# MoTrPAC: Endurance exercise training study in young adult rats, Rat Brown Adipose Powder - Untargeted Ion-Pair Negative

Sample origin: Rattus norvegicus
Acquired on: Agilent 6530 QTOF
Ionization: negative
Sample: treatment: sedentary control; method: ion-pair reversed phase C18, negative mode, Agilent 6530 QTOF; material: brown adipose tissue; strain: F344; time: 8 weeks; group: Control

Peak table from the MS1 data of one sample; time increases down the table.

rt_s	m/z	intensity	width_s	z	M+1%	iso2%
427	416.982	5.0e3	15	-	-	-
427	474.968	4.9e3	13	-	-	-
427	516.955	4.5e3	11	-	-	-
427	440.969	4.2e3	7	-	-	-
427	434.953	4.2e3	9	-	-	-
427	282.959	4.1e3	11	-	-	-
427	219.979	4.0e3	14	-	-	-
427	223.020	3.7e3	8	-	-	-
427	347.012	3.7e3	8	-	-	-
427	518.952	2.3e3	11	-	-	-
427	258.992	2.3e3	9	-	-	-
428	236.972	8.6e3	17	-	-	-
428	316.980	7.6e3	17	-	-	-
428	119.948	4.2e3	5	-	-	-
428	415.220	3.0e3	6	-	-	-
429	856.098	9.3e3	5	1	32	-
429	178.019	7.1e3	4	-	-	-
429	1086.137	6.2e3	12	1	52	-
429	722.061	4.5e3	4	-	-	-
429	878.077	2.7e3	13	-	-	-
429	872.065	2.6e3	5	-	-	-
429	804.041	2.5e3	14	-	-	-
429	328.937	2.4e3	12	-	-	-
430	747.081	1.2e4	4	-	-	-
430	892.120	9.9e3	6	1	33	13
430	576.031	9.4e3	10	-	-	-
430	774.099	6.2e3	9	-	-	-
430	673.094	5.2e3	10	-	-	-
430	620.053	3.4e3	8	-	-	-
430	943.622	3.2e3	8	-	-	-
430	730.087	3.0e3	3	-	-	-
430	699.081	2.9e3	10	-	-	-
430	178.884	2.5e3	4	-	-	-
431	982.152	6.3e3	9	-	-	-
431	951.606	2.8e3	8	-	-	-
432	99.119	3.6e3	4	-	-	-
432	60.320	2.9e3	5	-	-	-
432	60.269	2.7e3	4	-	-	-
432	60.215	2.4e3	5	-	-	-
433	408.012	4.4e3	7	-	-	-
433	960.592	2.6e3	8	2	76	-
434	681.077	3.4e3	8	2	48	-
435	698.079	9.3e3	10	-	-	-
435	638.024	8.6e3	11	1	26	-
435	1013.133	7.5e3	9	-	-	-
435	954.615	7.0e3	6	1	47	-
435	319.044	6.5e3	12	-	-	-
435	578.028	4.7e3	8	-	-	-
435	559.028	4.6e3	8	-	-	-
435	962.596	4.3e3	4	-	-	-
435	700.076	4.3e3	9	-	-	-
435	673.595	3.8e3	6	-	-	-
435	655.995	3.2e3	11	-	-	-
435	922.132	2.5e3	15	1	40	-
435	778.044	2.3e3	9	-	-	-
436	1015.639	1.0e4	6	2	89	-
436	782.061	8.5e3	6	1	34	-
436	726.042	5.7e3	5	1	23	-
436	802.028	4.9e3	5	-	-	-
436	1064.628	4.5e3	4	-	-	-
436	820.090	3.9e3	10	1	33	-
436	1023.620	3.9e3	6	-	-	-
436	196.028	3.6e3	5	-	-	-
436	1026.628	3.3e3	4	-	-	-
436	766.086	2.7e3	6	1	40	-
436	235.979	2.6e3	24	-	-	-
436	826.108	2.5e3	6	-	-	-
436	800.027	2.4e3	6	-	-	-
436	842.072	2.4e3	5	-	-	-
437	603.050	5.2e3	12	1	25	-
437	1108.115	3.1e3	6	-	-	-
437	343.028	2.5e3	15	-	-	-
438	255.985	5.3e3	12	-	-	-
438	692.113	2.8e3	6	-	-	-
439	1007.136	1.2e4	6	1	37	13
440	385.039	4.1e3	7	-	-	-
440	301.981	3.9e3	13	-	-	-
440	222.953	3.4e3	7	-	-	-
440	343.969	3.3e3	10	-	-	-
440	319.958	2.6e3	12	-	-	-
440	1023.101	2.6e3	7	-	-	-
441	219.979	9.7e3	13	-	-	-
441	407.023	8.7e3	6	1	17	-
441	404.048	7.3e3	9	1	21	-
441	645.098	4.6e3	5	-	-	-
441	383.985	4.4e3	12	-	-	-
441	344.026	4.2e3	8	-	-	-
441	237.952	3.9e3	13	-	-	-
441	420.017	3.3e3	9	-	-	-
442	143.992	8.3e3	13	-	-	-
442	259.023	5.7e3	9	-	-	-
442	421.970	4.9e3	8	-	-	-
442	494.059	3.0e3	10	-	-	-
442	483.961	2.4e3	14	-	-	-
443	426.028	5.5e3	11	-	-	-
443	119.948	4.0e3	10	-	-	-
443	429.010	3.3e3	10	-	-	-
443	343.997	2.9e3	7	-	-	-
443	502.015	2.8e3	9	-	-	-
443	319.953	2.6e3	14	-	-	-
444	516.956	6.5e3	9	1	36	47
444	432.981	5.5e3	13	-	-	-
444	176.989	5.4e3	12	-	-	-
444	356.993	4.9e3	10	-	-	-
444	440.964	4.9e3	10	-	-	-
444	425.973	4.7e3	13	-	-	-
444	274.992	4.4e3	14	-	-	-
444	358.948	4.3e3	15	-	-	-
444	514.982	4.0e3	10	-	-	-
444	507.976	4.0e3	11	-	-	-
444	438.994	3.8e3	8	-	-	-
444	282.959	3.8e3	11	-	-	-
444	368.154	2.3e3	9	-	-	-
444	428.949	2.3e3	8	-	-	-
444	443.940	2.3e3	8	-	-	-
445	498.985	8.6e3	12	1	19	-
445	350.978	6.9e3	17	-	-	-
445	358.953	3.6e3	14	-	-	-
445	218.007	3.6e3	34	-	-	-
445	511.015	3.4e3	10	-	-	-
445	604.970	2.6e3	8	-	-	-
445	562.984	2.6e3	15	-	-	-
445	382.991	2.4e3	8	-	-	-
445	628.989	2.4e3	6	-	-	-
446	463.012	1.2e4	10	1	16	-
446	480.985	9.2e3	11	-	-	-
446	100.935	6.0e3	27	-	-	-
446	223.021	5.6e3	8	-	-	-
446	416.981	5.5e3	20	-	-	-
446	474.969	5.3e3	31	1	29	-
446	587.004	4.8e3	10	-	-	-
446	556.969	4.6e3	9	-	-	-
446	99.927	4.2e3	27	-	-	-
446	540.970	3.3e3	13	-	-	-
446	436.951	2.8e3	9	-	-	-
446	382.983	2.4e3	11	-	-	-
447	236.972	8.8e3	36	-	-	-
447	482.982	3.9e3	5	-	-	-
447	258.992	3.2e3	10	-	-	-
447	700.117	3.2e3	6	-	-	-
447	424.002	3.1e3	13	-	-	-
447	454.175	3.0e3	6	-	-	-
447	390.932	2.4e3	8	-	-	-
447	680.962	2.4e3	11	-	-	-
448	173.014	3.2e3	17	-	-	-
448	558.960	2.5e3	23	-	-	-
448	119.036	2.3e3	32	-	-	-
449	442.975	4.5e3	12	-	-	-
449	524.974	3.5e3	19	-	-	-
449	394.967	3.0e3	18	-	-	-
450	185.007	5.6e3	7	-	-	-
450	349.015	4.7e3	9	-	-	-
450	206.982	4.7e3	6	-	-	-
450	115.997	4.1e3	8	-	-	-
450	548.996	3.7e3	9	-	-	-
450	83.013	2.8e3	5	-	-	-
450	195.026	2.4e3	6	-	-	-
451	113.023	8.6e3	7	-	-	-
451	189.009	8.0e3	7	-	-	-
451	342.999	6.4e3	8	-	-	-
451	157.013	6.0e3	5	-	-	-
451	468.989	5.0e3	5	-	-	-
451	75.010	4.1e3	4	-	-	-
451	360.974	4.0e3	6	-	-	-
451	192.989	3.7e3	6	-	-	-
451	512.979	3.5e3	7	-	-	-
451	283.009	3.5e3	5	-	-	-
451	339.006	3.3e3	8	-	-	-
451	260.994	3.1e3	6	-	-	-
451	288.985	3.1e3	4	-	-	-
451	486.967	2.8e3	11	-	-	-
451	513.017	2.4e3	7	-	-	-
451	244.999	2.4e3	11	-	-	-
451	161.014	2.4e3	5	-	-	-
451	565.978	2.4e3	5	-	-	-
451	293.177	2.3e3	12	-	-	-
452	187.982	1.1e4	7	-	-	-
452	425.001	6.4e3	8	-	-	-
452	85.028	5.9e3	5	-	-	-
452	459.029	5.6e3	8	-	-	-
452	439.982	5.2e3	4	-	-	-
452	431.008	4.1e3	6	-	-	-
452	271.012	3.8e3	7	-	-	-
452	458.988	3.6e3	10	-	-	-
452	507.002	3.5e3	5	-	-	-
452	348.969	3.2e3	11	-	-	-
452	465.002	3.2e3	5	-	-	-
452	401.025	2.9e3	5	-	-	-
452	476.105	2.7e3	4	-	-	-
452	160.963	2.7e3	7	-	-	-
452	433.964	2.3e3	7	-	-	-
453	437.006	5.2e3	9	-	-	-
453	87.010	5.0e3	11	-	-	-
453	320.093	4.6e3	6	-	-	-
453	236.948	3.3e3	10	-	-	-
453	326.997	2.6e3	13	-	-	-
453	328.939	2.5e3	7	-	-	-
454	313.990	8.7e3	8	-	-	-
454	171.988	3.5e3	6	-	-	-
454	432.113	3.3e3	9	-	-	-
